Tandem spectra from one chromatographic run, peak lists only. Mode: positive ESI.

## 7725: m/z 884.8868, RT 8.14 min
strong (>30%): 581.298 357.151 120.086 101.075 86.099 84.046 72.085
medium (5-30%): 861.858 709.375 701.309 470.261 455.182 244.107 230.088 187.081 136.078 104.059 69.069

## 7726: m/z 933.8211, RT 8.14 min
strong (>30%): 808.426 709.364 470.242 450.257 357.159 319.206 244.102 120.084 104.053 102.059 86.099 84.046 72.082
medium (5-30%): 571.305 473.188 343.177 218.155 114.058

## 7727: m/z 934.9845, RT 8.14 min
strong (>30%): 470.246 319.208 244.109 120.084 86.097 72.084
medium (5-30%): 710.382 709.367 450.266 358.150 357.159 320.213 229.093 104.059 87.057 84.048 70.069 68.040

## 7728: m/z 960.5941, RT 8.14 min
strong (>30%): 960.583
medium (5-30%): 928.686 900.145 844.458 709.356 628.434 585.306 508.335 319.221 114.057 45.920
weak (<5%): 310.882 310.146 285.900 262.146 239.776 228.137 202.083

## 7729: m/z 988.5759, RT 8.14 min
strong (>30%): 960.605 955.537 710.367 582.294 470.246 450.272 357.167 319.206 244.100 229.132 218.172 207.963 133.064 129.101 120.089 104.061 86.099 72.081

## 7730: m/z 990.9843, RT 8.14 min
strong (>30%): 581.318 470.239 450.257 357.164 319.216 244.107 229.095 218.159 86.099 72.083
medium (5-30%): 147.117 136.080 120.089 114.060 105.058 104.059 102.057 70.068

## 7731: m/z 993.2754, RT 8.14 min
strong (>30%): 991.413 991.253 990.103 989.975 967.106 959.373 932.703 736.989 701.365 689.351 470.249 456.268 357.151 319.201 244.102 241.156 86.097 70.065

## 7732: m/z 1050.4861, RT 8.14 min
strong (>30%): 709.360 571.295 471.243 470.246 450.266 413.247 357.153 343.171 320.208 319.218 276.102 244.109 218.151 147.864 120.080 114.058 86.096 72.081

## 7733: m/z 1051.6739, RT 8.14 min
strong (>30%): 1049.591 1049.418 1049.290 1038.755 1038.542 1019.868 965.686 956.502 571.278 470.249 320.206 319.206 244.100
medium (5-30%): 358.150 357.156 246.113 218.166 184.083

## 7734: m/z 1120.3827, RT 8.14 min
strong (>30%): 1120.394 709.353 319.206
medium (5-30%): 1021.897 1006.546 1006.051 1005.855 994.725 987.165 972.310 972.130 918.448 891.447 613.170 470.249 403.060 244.098 86.097

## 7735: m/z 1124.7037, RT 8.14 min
strong (>30%): 1124.702 1122.046 1121.711 1120.653 1120.521 1120.333 1119.575 1119.439 1119.260 1119.119 1112.481 1086.979 1056.016 1017.240 922.051 709.364 180.019 71.958

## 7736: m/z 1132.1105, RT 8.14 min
strong (>30%): 1125.178 1124.980 1124.839 1124.702 1124.584 1124.108 1123.383 1122.253 1060.761 823.323 625.942 357.172 274.149 184.083 70.065
medium (5-30%): 435.532 409.996 229.087

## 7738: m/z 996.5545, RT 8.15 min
strong (>30%): 996.561
medium (5-30%): 987.734 964.171 963.840 470.242 184.083 86.097
weak (<5%): 995.022 987.536 981.952 329.188 319.206 244.105 218.157 204.100 120.084 104.059 72.083

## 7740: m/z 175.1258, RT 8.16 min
strong (>30%): 70.068
medium (5-30%): 60.057

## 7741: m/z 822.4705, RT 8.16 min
strong (>30%): 822.469 70.067
medium (5-30%): 60.058
weak (<5%): 130.100 116.073

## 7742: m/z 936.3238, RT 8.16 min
strong (>30%): 822.674 822.469 822.275
medium (5-30%): 822.872 822.078 319.206 288.095 287.218 229.108 200.114 184.079 159.112 120.086 114.014 104.055 102.059 86.099 70.064

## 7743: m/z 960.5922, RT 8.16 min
strong (>30%): 960.580
medium (5-30%): 937.009 936.485 933.623 856.730 762.906 679.864 673.726 590.384 528.216 428.292 417.096 351.074 236.102 204.100 186.185 115.081 70.068

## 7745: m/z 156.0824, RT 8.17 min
strong (>30%): 110.075 93.047 83.063
medium (5-30%): 95.063 82.054 81.048 68.051 56.053

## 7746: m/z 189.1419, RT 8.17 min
strong (>30%): 84.082
medium (5-30%): 144.119 110.079 106.908 86.098 85.069 83.063 70.069 60.058
weak (<5%): 130.092 126.107 116.076 93.049 82.053 74.073 67.056 57.046

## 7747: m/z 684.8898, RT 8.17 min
strong (>30%): 655.977 655.779
medium (5-30%): 661.387 661.185 658.175 657.392 656.380 656.182 655.570 638.948 638.554 635.546 635.376 430.117 402.234 86.103 84.086 70.068

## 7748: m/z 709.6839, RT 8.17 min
strong (>30%): 661.380 655.981 655.772 655.578 106.053
medium (5-30%): 707.397 661.767 661.579 661.163 657.966 656.186 635.351 217.092 129.106 102.055 86.098 84.046 60.045

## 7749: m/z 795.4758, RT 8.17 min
strong (>30%): 795.472 407.247
medium (5-30%): 778.433 709.668 707.677 656.179 655.977 655.776 655.578 619.350 601.344 440.757 266.198 244.138 184.182 114.123 106.053 86.100

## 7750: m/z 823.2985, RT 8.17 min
strong (>30%): 823.295
weak (<5%): 820.632 806.282 806.119 795.484 791.695 791.209 780.976 707.535 706.063 695.824 615.264 592.342 591.323 535.769 184.077 129.101 86.099

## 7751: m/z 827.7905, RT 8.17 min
strong (>30%): 827.793
medium (5-30%): 825.127 823.803 823.634 823.469 810.622 773.931
weak (<5%): 825.296 824.953 824.796 823.965 823.303 810.782 810.446 810.278 745.434

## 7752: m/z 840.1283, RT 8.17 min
strong (>30%): 828.291 828.129 827.963
medium (5-30%): 840.123 828.457 827.785 823.981 823.795 823.630
weak (<5%): 824.130 120.089

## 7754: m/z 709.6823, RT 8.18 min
strong (>30%): 707.246 655.972 655.778 655.583 106.053
medium (5-30%): 707.534 707.388 661.574 661.379 661.173 658.177 657.964 656.177 638.954 635.552 635.357 129.107 60.046

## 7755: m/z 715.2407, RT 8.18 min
strong (>30%): 715.240 707.534 661.577 655.972 655.774 655.572 129.109 106.053
medium (5-30%): 709.962 707.388 656.393 656.166 635.764 635.162 619.334 204.090 86.100 60.044

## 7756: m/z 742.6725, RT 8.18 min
strong (>30%): 718.164 717.889 715.672 715.533 715.387 715.244 715.120 709.168 678.357 664.168 655.972 566.330 516.651 129.110 106.055 86.096 70.068 53.069

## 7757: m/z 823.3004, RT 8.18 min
strong (>30%): 823.293
weak (<5%): 821.065 820.787 820.642 820.461 798.212 790.946 742.676 742.408 709.393 709.153 704.020 700.899 648.370 643.313 253.868 129.107 86.100

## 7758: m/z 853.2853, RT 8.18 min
strong (>30%): 823.797 823.632 823.458 86.100
medium (5-30%): 823.963 823.289
weak (<5%): 833.855 824.132 287.158 223.113 72.084

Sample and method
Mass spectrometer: ABI Sciex 6600 TripleTOF
Preparation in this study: Cells extracted with acetonitrile:methanol:water 2:2:1 with labeled internal standards, homogenized, sonicated, dried, reconstituted in 50% acetonitrile; HILIC (BEH Amide) UPLC with TripleTOF 6600 IDA, positive mode.
Sample: run type: pooled QC; material: Breast cancer cells; chromatography: Reversed phase; ACQUITY UPLC BEH Amide (100 x 2.1mm,1.7um); sample source: MCF-7 cell; treatment: quality control
Dataset: Untargeted metabolomic profile in control and YEATS4 knockdown MCF-7 cells
